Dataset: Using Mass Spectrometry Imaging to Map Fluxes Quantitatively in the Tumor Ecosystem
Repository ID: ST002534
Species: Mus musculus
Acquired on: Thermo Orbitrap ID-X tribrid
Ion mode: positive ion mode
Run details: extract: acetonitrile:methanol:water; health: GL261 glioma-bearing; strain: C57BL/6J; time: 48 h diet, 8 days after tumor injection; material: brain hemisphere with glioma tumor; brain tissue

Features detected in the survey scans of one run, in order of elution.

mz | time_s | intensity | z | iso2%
258.891 | 835 | 2.2e4 | - | -
450.829 | 835 | 2.1e4 | - | -
472.811 | 835 | 1.7e4 | - | -
334.803 | 835 | 1.7e4 | - | -
280.873 | 835 | 1.5e4 | - | -
130.159 | 835 | 1.4e4 | - | -
179.061 | 835 | 1.3e4 | - | -
626.793 | 835 | 1.3e4 | - | -
141.051 | 835 | 1.2e4 | - | -
103.956 | 835 | 1.2e4 | - | -
121.086 | 835 | 1.2e4 | - | -
454.830 | 835 | 1.2e4 | - | -
131.118 | 835 | 1.1e4 | - | -
157.028 | 835 | 9.2e3 | - | -
318.828 | 835 | 9.1e3 | - | -
116.071 | 835 | 8.9e3 | - | -
83.060 | 835 | 8.8e3 | - | -
436.831 | 835 | 8.5e3 | - | -
88.076 | 835 | 8.2e3 | - | -
510.766 | 835 | 8.0e3 | - | -
236.905 | 835 | 7.8e3 | - | -
158.154 | 835 | 7.7e3 | - | -
190.107 | 835 | 7.7e3 | - | -
199.180 | 835 | 7.5e3 | - | -
296.888 | 835 | 7.1e3 | - | -
452.805 | 835 | 6.8e3 | - | -
138.066 | 835 | 6.6e3 | - | -
172.116 | 835 | 6.6e3 | - | -
191.091 | 835 | 6.4e3 | - | -
277.972 | 835 | 6.2e3 | - | -
116.002 | 835 | 6.2e3 | - | -
111.055 | 835 | 6.2e3 | - | -
213.073 | 835 | 6.0e3 | - | -
648.775 | 835 | 6.0e3 | - | -
97.991 | 835 | 5.7e3 | - | -
686.730 | 835 | 5.7e3 | - | -
258.978 | 835 | 5.6e3 | - | -
164.067 | 835 | 5.5e3 | - | -
113.071 | 835 | 5.2e3 | - | -
151.097 | 835 | 5.1e3 | - | -
130.086 | 835 | 5.1e3 | - | -
590.801 | 835 | 5.0e3 | - | -
494.793 | 835 | 4.9e3 | - | -
252.144 | 835 | 4.9e3 | - | -
642.766 | 835 | 4.8e3 | - | -
152.071 | 835 | 4.7e3 | - | -
176.962 | 835 | 4.5e3 | - | -
216.925 | 835 | 4.5e3 | - | -
292.904 | 835 | 4.4e3 | - | -
150.091 | 835 | 4.4e3 | - | -
472.801 | 835 | 4.3e3 | - | -
111.092 | 835 | 4.2e3 | - | -
297.922 | 835 | 3.9e3 | - | -
434.855 | 837 | 1.8e4 | - | -
390.891 | 837 | 8.0e3 | - | -
414.849 | 837 | 6.8e3 | - | -
274.894 | 837 | 5.3e3 | - | -
173.081 | 837 | 4.8e3 | - | -
123.100 | 837 | 4.4e3 | - | -
566.855 | 837 | 3.8e3 | - | -
104.037 | 837 | 3.2e3 | - | -
492.785 | 837 | 3.0e3 | - | -
314.887 | 837 | 2.8e3 | - | -
588.837 | 839 | 9.4e3 | - | -
456.837 | 839 | 7.2e3 | - | -
86.060 | 839 | 6.3e3 | - | -
610.819 | 839 | 5.8e3 | - | -
163.133 | 839 | 4.7e3 | - | -
296.876 | 839 | 4.6e3 | - | -
126.055 | 839 | 4.1e3 | - | -
86.096 | 839 | 4.0e3 | - | -
432.847 | 839 | 3.7e3 | - | -
139.018 | 839 | 3.7e3 | - | -
412.863 | 839 | 2.8e3 | - | -
123.055 | 841 | 4.9e4 | - | -
121.966 | 841 | 4.7e4 | - | -
220.932 | 841 | 4.3e3 | - | -
476.811 | 841 | 3.9e3 | - | -
434.846 | 841 | 3.3e3 | - | -
139.050 | 841 | 3.2e3 | - | -
632.801 | 841 | 3.2e3 | - | -
612.795 | 841 | 2.7e3 | - | -
177.975 | 843 | 1.0e4 | - | -
179.061 | 843 | 8.1e3 | - | -
112.051 | 843 | 7.2e3 | - | -
80.049 | 843 | 7.1e3 | - | -
103.075 | 843 | 5.3e3 | - | -
102.055 | 843 | 4.5e3 | - | -
105.045 | 843 | 4.0e3 | - | -
134.012 | 843 | 3.9e3 | - | -
128.954 | 845 | 8.8e3 | - | -
132.102 | 845 | 5.7e3 | - | -
116.002 | 845 | 5.0e3 | - | -
100.024 | 845 | 4.8e3 | - | -
86.096 | 845 | 4.2e3 | - | -
145.985 | 847 | 5.1e3 | - | -
126.055 | 847 | 4.3e3 | - | -
84.044 | 847 | 3.4e3 | - | -
199.987 | 847 | 3.2e3 | - | -
130.159 | 849 | 1.1e4 | - | -
270.148 | 849 | 1.1e4 | - | -
88.076 | 849 | 6.0e3 | - | -
83.060 | 849 | 5.9e3 | - | -
86.060 | 849 | 5.8e3 | - | -
173.081 | 849 | 4.5e3 | - | -
95.060 | 849 | 4.5e3 | - | -
105.055 | 849 | 4.2e3 | - | -
97.991 | 849 | 3.8e3 | - | -
478.848 | 849 | 3.2e3 | - | -
352.928 | 851 | 1.3e4 | - | -
100.076 | 851 | 6.0e3 | - | -
89.060 | 851 | 5.0e3 | - | -
120.024 | 851 | 4.5e3 | - | -
144.065 | 851 | 3.4e3 | - | -
130.050 | 851 | 3.3e3 | - | -
99.055 | 851 | 3.2e3 | - | -
213.095 | 851 | 3.1e3 | - | -
182.077 | 851 | 3.0e3 | - | -
179.061 | 853 | 1.2e4 | - | -
352.926 | 853 | 5.1e3 | - | -
96.044 | 853 | 3.7e3 | - | -
235.966 | 855 | 2.9e4 | - | -
259.966 | 855 | 2.4e4 | - | -
202.925 | 855 | 7.2e3 | - | -
125.071 | 855 | 4.4e3 | - | -
199.180 | 855 | 4.0e3 | - | -
147.113 | 855 | 3.7e3 | - | -
159.113 | 855 | 3.3e3 | - | -
574.839 | 857 | 1.2e4 | - | -
190.107 | 857 | 8.2e3 | - | -
277.972 | 857 | 7.1e3 | - | -
103.956 | 857 | 6.5e3 | - | -
191.091 | 857 | 5.4e3 | - | -
123.040 | 857 | 5.0e3 | - | -
102.055 | 857 | 4.7e3 | - | -
171.149 | 857 | 3.9e3 | - | -
99.055 | 857 | 3.7e3 | - | -
278.980 | 857 | 3.1e3 | - | -
123.100 | 857 | 3.1e3 | - | -
235.963 | 857 | 2.7e3 | - | -
376.893 | 859 | 2.5e4 | - | -
393.920 | 859 | 9.6e3 | - | -
141.051 | 859 | 8.7e3 | - | -
161.050 | 859 | 7.7e3 | - | -
120.024 | 859 | 5.1e3 | - | -
111.055 | 859 | 3.6e3 | - | -
69.033 | 859 | 2.7e3 | - | -
145.134 | 861 | 1.4e4 | - | -
72.081 | 861 | 4.8e3 | - | -
137.046 | 861 | 4.1e3 | - | -
105.954 | 861 | 4.0e3 | - | -
116.071 | 863 | 4.8e3 | - | -
113.071 | 863 | 4.5e3 | - | -
145.985 | 863 | 4.2e3 | - | -
115.087 | 863 | 3.4e3 | - | -
159.061 | 865 | 5.3e3 | - | -
103.075 | 865 | 4.5e3 | - | -
134.012 | 865 | 4.2e3 | - | -
83.060 | 867 | 4.7e3 | - | -
139.018 | 867 | 4.2e3 | - | -
750.805 | 867 | 3.8e3 | - | -
137.050 | 867 | 3.6e3 | - | -
74.060 | 867 | 3.1e3 | - | -
131.118 | 869 | 8.3e3 | - | -
112.051 | 869 | 7.3e3 | - | -
86.060 | 869 | 7.2e3 | - | -
125.071 | 869 | 3.7e3 | - | -
190.107 | 871 | 7.4e3 | - | -
132.102 | 871 | 5.0e3 | - | -
96.044 | 871 | 3.9e3 | - | -
111.055 | 873 | 4.9e3 | - | -
220.932 | 875 | 5.1e3 | - | -
144.066 | 875 | 3.9e3 | - | -
193.998 | 877 | 4.9e4 | - | -
98.984 | 877 | 3.5e4 | - | -
550.881 | 877 | 3.0e4 | 1 | -
177.975 | 877 | 1.3e4 | - | -
161.050 | 877 | 9.5e3 | - | -
114.091 | 877 | 6.3e3 | - | -
123.040 | 877 | 5.4e3 | - | -
80.049 | 877 | 5.4e3 | - | -
103.075 | 877 | 4.9e3 | - | -
143.040 | 877 | 4.9e3 | - | -
134.012 | 877 | 4.8e3 | - | -
139.018 | 877 | 4.7e3 | - | -
173.081 | 877 | 3.9e3 | - | -
199.180 | 877 | 3.6e3 | - | -
97.991 | 877 | 3.4e3 | - | -
105.055 | 877 | 3.3e3 | - | -
113.107 | 877 | 3.2e3 | - | -
152.057 | 877 | 2.8e3 | - | -
236.950 | 879 | 2.3e4 | - | -
179.061 | 879 | 1.8e4 | - | -
100.076 | 879 | 7.8e3 | - | -
550.868 | 879 | 5.3e3 | - | -
163.133 | 879 | 5.1e3 | - | -
72.081 | 879 | 4.8e3 | - | -
145.985 | 879 | 4.1e3 | - | -
86.096 | 879 | 3.7e3 | - | -
151.096 | 879 | 3.7e3 | - | -
138.034 | 879 | 2.9e3 | - | -
178.975 | 881 | 1.6e4 | - | -
89.060 | 881 | 5.0e3 | - | -
137.050 | 881 | 4.4e3 | - | -
566.845 | 881 | 2.8e3 | - | -
123.055 | 883 | 4.7e4 | - | -
212.092 | 883 | 4.1e4 | - | -
352.928 | 883 | 1.6e4 | - | -
86.060 | 883 | 6.0e3 | - | -
157.028 | 883 | 5.8e3 | - | -
280.121 | 883 | 5.3e3 | - | -
80.049 | 883 | 5.3e3 | - | -
126.055 | 883 | 4.6e3 | - | -
84.044 | 883 | 4.4e3 | - | -
814.741 | 883 | 2.9e3 | - | -
199.957 | 883 | 2.8e3 | - | -
552.857 | 884 | 1.4e4 | - | -
121.086 | 884 | 9.7e3 | - | -
103.956 | 884 | 7.1e3 | - | -
195.123 | 884 | 5.3e3 | - | -
102.055 | 884 | 5.1e3 | - | -
170.117 | 884 | 3.8e3 | - | -
114.055 | 884 | 3.3e3 | - | -
141.051 | 886 | 8.9e3 | - | -
111.055 | 886 | 4.2e3 | - | -
113.107 | 886 | 4.0e3 | - | -
99.055 | 886 | 3.5e3 | - | -
152.071 | 886 | 3.4e3 | - | -
91.054 | 888 | 3.1e3 | - | -
131.118 | 890 | 7.8e3 | - | -
151.096 | 890 | 2.8e3 | - | -
74.096 | 892 | 4.4e4 | - | -
81.045 | 892 | 1.0e4 | - | -
173.081 | 892 | 4.2e3 | - | -
126.055 | 892 | 3.8e3 | - | -
110.060 | 892 | 3.0e3 | - | -
154.086 | 892 | 2.9e3 | - | -
177.975 | 894 | 9.9e3 | - | -
120.024 | 894 | 7.3e3 | - | -
88.076 | 894 | 4.8e3 | - | -
114.091 | 896 | 7.9e3 | - | -
435.931 | 896 | 3.6e3 | - | -
212.092 | 898 | 4.0e4 | - | -
103.075 | 898 | 5.6e3 | - | -
159.061 | 898 | 5.6e3 | - | -
277.972 | 898 | 5.4e3 | - | -
116.002 | 898 | 4.0e3 | - | -
163.133 | 898 | 3.8e3 | - | -
127.087 | 898 | 2.9e3 | - | -
151.061 | 898 | 2.8e3 | - | -
96.044 | 900 | 3.5e3 | - | -
170.117 | 900 | 3.3e3 | - | -
146.980 | 904 | 5.8e4 | - | -
122.096 | 904 | 5.2e4 | - | -
748.827 | 904 | 7.3e3 | - | -
105.954 | 904 | 3.9e3 | - | -
86.096 | 904 | 3.8e3 | - | -
143.040 | 904 | 3.8e3 | - | -
352.928 | 906 | 1.5e4 | - | -
161.050 | 906 | 8.9e3 | - | -
91.029 | 906 | 8.5e3 | - | -
750.790 | 906 | 6.1e3 | - | -
83.060 | 906 | 5.9e3 | - | -
147.113 | 906 | 3.9e3 | - | -
100.024 | 906 | 3.9e3 | - | -
145.134 | 908 | 1.4e4 | - | -
87.044 | 908 | 1.1e4 | - | -
141.051 | 908 | 8.7e3 | - | -
128.954 | 908 | 6.0e3 | - | -
116.002 | 908 | 5.9e3 | - | -
139.123 | 908 | 3.8e3 | - | -
74.060 | 908 | 3.3e3 | - | -
98.984 | 910 | 2.6e4 | - | -
79.042 | 910 | 9.4e3 | - | -
112.051 | 910 | 7.9e3 | - | -
130.967 | 910 | 7.3e3 | - | -
88.076 | 910 | 6.8e3 | - | -
128.071 | 910 | 5.3e3 | - | -
126.055 | 910 | 5.2e3 | - | -
95.060 | 910 | 4.9e3 | - | -
125.071 | 910 | 4.4e3 | - | -
144.066 | 910 | 4.3e3 | - | -
105.055 | 910 | 4.2e3 | - | -
173.081 | 910 | 4.1e3 | - | -
213.095 | 910 | 4.1e3 | - | -
91.054 | 910 | 3.2e3 | - | -
136.076 | 910 | 3.0e3 | - | -
74.096 | 912 | 6.7e4 | 1 | -
74.096 | 912 | 1.6e4 | - | -
145.986 | 912 | 5.9e3 | - | -
123.080 | 912 | 4.5e3 | - | -
110.060 | 912 | 3.4e3 | - | -
132.077 | 914 | 1.6e4 | - | -
97.991 | 914 | 4.4e3 | - | -
139.018 | 916 | 4.7e3 | - | -
188.070 | 916 | 4.5e3 | - | -
102.055 | 916 | 4.2e3 | - | -
139.123 | 916 | 4.0e3 | - | -
122.096 | 918 | 7.4e4 | 1 | -
212.092 | 918 | 4.0e4 | - | -
157.028 | 918 | 5.8e3 | - | -
86.096 | 918 | 4.6e3 | - | -
84.044 | 918 | 4.6e3 | - | -
147.113 | 918 | 4.3e3 | - | -
110.060 | 918 | 4.2e3 | - | -
115.087 | 918 | 3.7e3 | - | -
198.001 | 918 | 3.7e3 | - | -
125.107 | 918 | 2.7e3 | - | -
414.862 | 918 | 2.6e3 | - | -
159.061 | 920 | 6.3e3 | - | -
95.060 | 920 | 5.6e3 | - | -
116.071 | 920 | 5.3e3 | - | -
74.060 | 920 | 3.7e3 | - | -
103.956 | 922 | 1.1e4 | - | -
112.051 | 922 | 9.3e3 | - | -
72.081 | 922 | 5.4e3 | - | -
113.107 | 922 | 4.4e3 | - | -
151.096 | 922 | 3.5e3 | - | -
121.966 | 924 | 7.5e4 | 1 | -
193.998 | 924 | 4.5e4 | - | -
121.965 | 924 | 1.4e4 | 1 | -
130.967 | 924 | 1.0e4 | - | -
131.118 | 924 | 8.7e3 | - | -
114.091 | 924 | 8.7e3 | - | -
86.060 | 924 | 7.2e3 | - | -
132.102 | 924 | 6.2e3 | - | -
145.985 | 924 | 5.9e3 | - | -
188.070 | 924 | 5.9e3 | - | -
83.060 | 924 | 5.8e3 | - | -
132.965 | 924 | 5.4e3 | - | -
105.954 | 924 | 5.3e3 | - | -
99.055 | 924 | 5.1e3 | - | -
113.071 | 924 | 5.0e3 | - | -
111.092 | 924 | 4.9e3 | - | -
163.133 | 924 | 4.8e3 | - | -
144.065 | 924 | 3.3e3 | - | -
118.086 | 924 | 3.0e3 | - | -
114.055 | 924 | 2.9e3 | - | -
528.899 | 926 | 2.2e4 | - | -
552.845 | 926 | 1.7e4 | - | -
120.024 | 926 | 8.0e3 | - | -
159.113 | 926 | 5.2e3 | - | -
206.154 | 926 | 4.9e3 | - | -
139.123 | 926 | 4.6e3 | - | -
295.937 | 926 | 2.7e3 | - | -
352.928 | 928 | 1.8e4 | - | -
98.983 | 928 | 5.6e3 | - | -
139.018 | 928 | 5.2e3 | - | -
143.040 | 928 | 3.9e3 | - | -
792.745 | 928 | 2.7e3 | - | -
74.096 | 930 | 2.4e4 | 1 | -
161.050 | 930 | 6.2e3 | - | -
121.966 | 932 | 7.1e4 | - | -
173.478 | 932 | 1.0e4 | - | -
130.966 | 932 | 8.8e3 | - | -
116.071 | 932 | 4.7e3 | - | -
111.055 | 932 | 4.4e3 | - | -
114.055 | 932 | 3.1e3 | - | -
90.055 | 932 | 2.9e3 | - | -
89.060 | 934 | 5.9e3 | - | -
159.061 | 934 | 4.2e3 | - | -
121.086 | 936 | 9.8e3 | - | -
91.029 | 936 | 8.0e3 | - | -
144.979 | 936 | 7.4e3 | - | -
83.060 | 936 | 6.5e3 | - | -
151.096 | 936 | 3.9e3 | - | -
171.113 | 938 | 3.7e4 | - | -
103.956 | 938 | 1.1e4 | - | -
79.042 | 938 | 1.1e4 | - | -
131.118 | 938 | 8.8e3 | - | -
704.863 | 938 | 7.6e3 | - | -
72.081 | 938 | 5.8e3 | - | -
95.060 | 938 | 5.3e3 | - | -
163.133 | 938 | 3.9e3 | - | -
173.477 | 940 | 1.2e4 | - | -
726.845 | 940 | 7.7e3 | - | -
113.107 | 940 | 5.8e3 | - | -
130.086 | 940 | 3.6e3 | - | -
144.980 | 942 | 5.1e4 | 1 | -
105.954 | 942 | 6.0e3 | - | -
116.071 | 942 | 5.4e3 | - | -
159.113 | 942 | 3.7e3 | - | -
97.076 | 942 | 2.7e3 | - | -
86.060 | 944 | 5.7e3 | - | -
188.070 | 944 | 5.7e3 | - | -
126.055 | 944 | 5.2e3 | - | -
143.039 | 944 | 3.5e3 | - | -
81.045 | 946 | 1.2e4 | - | -
115.050 | 948 | 2.7e3 | - | -
110.071 | 950 | 3.0e3 | - | -
103.956 | 952 | 1.9e4 | - | -
89.060 | 952 | 5.2e3 | - | -
